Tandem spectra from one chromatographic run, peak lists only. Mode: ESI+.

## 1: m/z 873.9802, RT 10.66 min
> {161.1354, 10}
> {243.2109, 10}
> {257.2215, 2}
> {259.2388, 3}
> {287.2771, 5}
> {369.3516, 100}
> {483.3676, 2}
> {574.5831, 30}
> {575.5197, 10}
> {576.5063, 54}
> {599.5357, 8}
> {600.5072, 32}
> {602.5234, 5}
> {786.5964, 35}

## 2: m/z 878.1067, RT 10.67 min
> {265.2528, 4}
> {266.2565, 2}
> {575.5020, 7}
> {576.5056, 14}
> {577.5162, 75}
> {578.5193, 100}
> {579.5331, 6}
> {580.5347, 11}
> {603.5325, 54}
> {604.5358, 86}
> {605.5475, 2}
> {606.5497, 3}
> {860.7753, 9}
> {874.9797, 4}

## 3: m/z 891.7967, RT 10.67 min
> {59.0633, 2}
> {575.5056, 3}
> {576.4976, 4}
> {577.5176, 14}
> {578.5188, 21}
> {579.5291, 3}
> {580.5390, 4}
> {591.5315, 8}
> {592.5366, 17}
> {603.5345, 16}
> {604.5368, 23}
> {606.5814, 2}
> {874.7865, 2}
> {891.8059, 100}

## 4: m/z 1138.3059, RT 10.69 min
> {281.0513, 5}
> {341.0192, 8}
> {355.0674, 19}
> {356.0715, 6}
> {357.0645, 4}
> {371.0982, 26}
> {429.0854, 17}
> {430.0886, 7}
> {445.1165, 14}
> {446.1157, 5}
> {503.1168, 3}
> {504.1081, 3}
> {881.7684, 4}
> {1138.3179, 100}

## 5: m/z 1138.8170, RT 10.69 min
> {355.0703, 24}
> {356.0614, 4}
> {356.0781, 4}
> {371.1029, 25}
> {372.1016, 6}
> {373.0974, 3}
> {429.0872, 14}
> {430.0871, 5}
> {445.1176, 8}
> {447.1194, 4}
> {503.1042, 3}
> {504.1110, 4}
> {908.7831, 3}
> {1138.8256, 100}

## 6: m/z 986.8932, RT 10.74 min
> {102.1286, 23}
> {591.5190, 1}
> {603.5314, 3}
> {660.5660, 1}
> {671.5714, 1}
> {677.4726, 1}
> {678.4538, 1}
> {882.5667, 1}
> {933.6635, 1}
> {933.6853, 1}
> {969.5841, 1}
> {969.7692, 1}
> {969.7950, 2}
> {986.9035, 100}

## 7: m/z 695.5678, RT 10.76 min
> {151.1482, 1}
> {154.0983, 1}
> {327.2261, 10}
> {369.3524, 3}
> {408.2682, 2}
> {580.5372, 100}
> {678.3992, 2}
> {695.5720, 78}

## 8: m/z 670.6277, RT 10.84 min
> {147.1136, 3}
> {175.1433, 3}
> {258.2381, 5}
> {259.2307, 10}
> {260.2451, 4}
> {290.2851, 1}
> {369.3311, 3}
> {369.3471, 7}
> {370.3387, 4}
> {370.3590, 84}
> {371.3557, 100}
> {372.3596, 78}
> {373.3629, 37}
> {670.6270, 81}

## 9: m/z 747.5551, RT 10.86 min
> {135.1166, 2}
> {147.1155, 2}
> {161.1361, 1}
> {175.1525, 3}
> {215.1770, 1}
> {219.2097, 1}
> {243.2065, 2}
> {259.2468, 2}
> {287.2680, 2}
> {319.1931, 22}
> {337.2005, 5}
> {369.3498, 24}
> {379.2147, 13}
> {747.5552, 100}

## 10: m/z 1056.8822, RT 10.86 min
> {113.1343, 2}
> {149.0226, 9}
> {167.0347, 2}
> {261.1514, 4}
> {279.1576, 5}
> {369.3499, 5}
> {391.2829, 100}
> {408.3070, 5}
> {666.6119, 6}
> {883.7642, 3}
> {884.7642, 3}
> {996.6694, 1}
> {1056.8816, 15}

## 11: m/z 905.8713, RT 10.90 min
> {265.2517, 1}
> {576.5032, 1}
> {577.5187, 3}
> {578.5233, 6}
> {603.5317, 34}
> {604.5373, 67}
> {605.5494, 52}
> {606.5529, 100}
> {607.5664, 4}
> {608.5677, 7}
> {631.5667, 3}
> {632.5669, 9}
> {888.8057, 4}
> {902.9183, 1}

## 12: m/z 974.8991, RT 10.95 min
> {88.1135, 26}
> {579.5257, 8}
> {871.7697, 5}
> {892.7672, 10}
> {909.6123, 5}
> {914.6291, 11}
> {914.7870, 13}
> {956.9293, 16}
> {957.7699, 11}
> {974.9132, 100}

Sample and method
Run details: run type: pooled QC
Data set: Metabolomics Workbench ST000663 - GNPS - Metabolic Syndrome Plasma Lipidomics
